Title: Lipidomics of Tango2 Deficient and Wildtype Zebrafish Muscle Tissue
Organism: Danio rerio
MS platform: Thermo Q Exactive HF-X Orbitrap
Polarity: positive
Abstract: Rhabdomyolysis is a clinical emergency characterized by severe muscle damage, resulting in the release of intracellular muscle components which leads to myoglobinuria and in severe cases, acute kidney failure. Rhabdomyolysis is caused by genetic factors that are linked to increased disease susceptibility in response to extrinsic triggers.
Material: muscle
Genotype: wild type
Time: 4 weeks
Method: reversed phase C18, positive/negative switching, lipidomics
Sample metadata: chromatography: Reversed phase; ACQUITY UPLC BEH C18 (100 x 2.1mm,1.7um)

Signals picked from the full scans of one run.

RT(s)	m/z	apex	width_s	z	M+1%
934	971.8711	1.0e7	15	-	-
934	997.8187	8.8e6	8	1	73
934	973.8162	8.3e6	11	1	63
934	559.5093	7.1e6	8	-	-
934	1778.6098	4.5e6	16	-	-
934	1350.3746	3.1e6	7	-	-
936	808.7741	1.1e7	7	1	49
936	693.5821	9.5e6	7	1	42
936	971.8036	6.0e6	12	-	-
937	925.7630	4.1e7	9	1	57
937	1018.8815	3.4e7	13	1	68
937	960.8616	2.3e7	15	1	55
937	1797.5975	8.6e6	7	1	72
937	974.9126	4.3e6	21	-	-
938	887.8071	4.8e7	8	-	-
938	1791.6335	2.0e7	8	1	122
938	894.8161	2.0e7	7	1	35
938	218.8564	1.6e7	13	-	-
938	1754.6061	8.9e6	13	1	144
938	1780.6233	6.3e6	17	1	117
938	988.9297	4.7e6	9	-	-
940	1739.6042	4.8e7	7	1	121
940	1765.6195	4.4e7	7	1	116
940	899.7467	3.6e7	9	1	58
940	868.8040	2.0e7	8	1	53
940	934.8493	1.5e7	8	1	57
940	1770.5696	1.1e7	8	1	165
940	1817.6489	6.7e6	11	1	86
940	843.7814	5.1e6	19	-	-
940	1844.6656	3.6e6	7	-	-
941	1713.5871	2.6e7	7	1	150
941	1744.5525	1.4e7	8	1	87
941	1728.5906	1.2e7	11	1	103
941	1702.5720	8.8e6	8	1	96
941	218.8526	5.2e6	21	-	-
941	1142.9016	3.3e6	13	-	-
942	857.7576	5.8e7	7	1	66
942	841.7842	1.0e7	8	-	-
942	1687.5753	1.0e7	5	1	98
942	1718.5480	6.9e6	5	1	143
